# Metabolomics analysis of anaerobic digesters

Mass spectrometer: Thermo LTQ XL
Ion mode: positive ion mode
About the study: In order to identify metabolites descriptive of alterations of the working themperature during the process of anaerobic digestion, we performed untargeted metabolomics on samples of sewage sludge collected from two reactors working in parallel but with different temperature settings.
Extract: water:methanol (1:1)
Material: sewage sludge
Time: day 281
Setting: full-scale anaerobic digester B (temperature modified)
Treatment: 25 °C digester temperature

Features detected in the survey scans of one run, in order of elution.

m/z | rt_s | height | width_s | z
253.093 | 192 | 3.4e5 | 34 | 1
291.049 | 192 | 1.0e5 | 37 | -
140.081 | 192 | 3.7e4 | 26 | -
137.069 | 192 | 1.4e4 | 7 | -
235.129 | 192 | 9.7e3 | 25 | -
388.147 | 193 | 4.4e4 | 29 | 1
69.044 | 194 | 7.8e4 | 22 | -
124.086 | 194 | 1.2e4 | 12 | -
338.050 | 194 | 1.1e4 | 5 | -
60.044 | 194 | 2.8e5 | 9 | -
137.043 | 194 | 7.8e4 | 5 | -
274.267 | 194 | 1.7e4 | 24 | -
274.267 | 194 | 1.4e4 | 4 | -
287.117 | 195 | 4.5e4 | 44 | 1
356.041 | 195 | 1.6e4 | 22 | -
81.988 | 196 | 2.1e4 | 16 | -
291.272 | 197 | 1.4e4 | 43 | -
137.034 | 197 | 9.1e3 | 36 | -
330.337 | 198 | 1.3e4 | 5 | -
137.068 | 198 | 1.1e4 | 5 | -
114.091 | 198 | 1.0e4 | 12 | -
399.260 | 198 | 8.9e3 | 38 | -
268.099 | 199 | 2.4e4 | 19 | -
111.066 | 199 | 2.1e4 | 38 | -
274.280 | 200 | 1.5e4 | 24 | -
109.076 | 200 | 1.0e4 | 16 | -
538.199 | 200 | 9.0e3 | 35 | -
290.269 | 201 | 8.5e4 | 88 | -
377.146 | 201 | 4.8e4 | 42 | -
505.178 | 201 | 2.4e4 | 31 | -
269.101 | 201 | 1.6e4 | 11 | -
64.015 | 202 | 2.7e5 | 4 | -
81.044 | 202 | 9.4e3 | 21 | -
60.044 | 203 | 2.8e5 | 5 | -
340.161 | 203 | 1.1e4 | 16 | -
88.075 | 204 | 1.9e5 | 47 | -
83.060 | 204 | 3.2e4 | 67 | -
60.044 | 206 | 2.8e5 | 4 | -
287.116 | 206 | 4.2e4 | 5 | -
99.055 | 206 | 2.8e4 | 42 | -
274.268 | 206 | 1.7e4 | 11 | -
521.173 | 207 | 3.5e4 | 26 | -
59.060 | 208 | 2.3e5 | 21 | -
112.896 | 208 | 9.2e3 | 33 | -
187.144 | 210 | 1.5e4 | 51 | -
118.086 | 210 | 1.3e4 | 50 | -
378.149 | 210 | 9.2e3 | 27 | -
123.092 | 211 | 1.4e4 | 13 | -
109.076 | 211 | 1.4e4 | 14 | -
124.087 | 211 | 9.8e3 | 10 | -
344.228 | 212 | 1.1e5 | 53 | 1
242.080 | 212 | 1.8e4 | 30 | -
268.099 | 212 | 1.2e4 | 9 | -
79.989 | 213 | 4.3e5 | 6 | -
111.066 | 213 | 2.2e4 | 19 | -
365.157 | 213 | 1.5e4 | 34 | -
269.093 | 216 | 1.5e4 | 13 | -
327.201 | 216 | 1.5e4 | 51 | -
60.044 | 217 | 3.0e5 | 18 | -
64.015 | 217 | 2.8e5 | 10 | -
88.075 | 217 | 1.9e5 | 8 | 1
225.054 | 217 | 3.5e4 | 118 | -
137.065 | 219 | 1.3e4 | 10 | -
203.139 | 220 | 2.2e4 | 46 | -
79.989 | 221 | 4.5e5 | 9 | -
137.022 | 221 | 1.3e4 | 9 | -
137.068 | 221 | 1.0e4 | 6 | -
269.102 | 221 | 9.8e3 | 19 | -
271.092 | 222 | 1.2e4 | 50 | -
81.044 | 222 | 1.1e4 | 17 | -
336.202 | 222 | 9.7e3 | 16 | -
287.117 | 223 | 4.3e4 | 24 | -
291.070 | 223 | 2.8e4 | 69 | -
300.289 | 223 | 1.3e4 | 106 | -
88.075 | 224 | 1.9e5 | 6 | -
269.083 | 224 | 2.6e4 | 8 | -
327.141 | 226 | 1.5e4 | 17 | -
137.055 | 226 | 9.7e3 | 20 | -
137.068 | 227 | 1.2e4 | 6 | -
137.050 | 227 | 2.0e4 | 22 | -
307.044 | 229 | 2.3e5 | 64 | -
537.168 | 229 | 6.4e4 | 48 | -
546.399 | 229 | 1.4e4 | 17 | 1
60.044 | 230 | 3.0e5 | 5 | -
242.113 | 230 | 3.5e4 | 40 | -
274.266 | 230 | 1.5e4 | 12 | -
96.921 | 230 | 1.1e4 | 21 | -
397.294 | 230 | 9.6e3 | 4 | -
64.015 | 231 | 2.9e5 | 7 | 1
59.060 | 231 | 2.1e5 | 5 | -
126.066 | 231 | 4.1e4 | 42 | -
267.072 | 232 | 1.5e4 | 76 | -
298.114 | 232 | 1.2e4 | 61 | -
138.049 | 234 | 2.2e5 | 18 | -
88.075 | 234 | 2.1e5 | 10 | -
105.042 | 234 | 1.0e4 | 8 | -
309.042 | 235 | 1.6e4 | 51 | -
538.172 | 235 | 1.3e4 | 36 | -
242.080 | 237 | 1.8e4 | 18 | -
287.117 | 238 | 4.3e4 | 6 | -
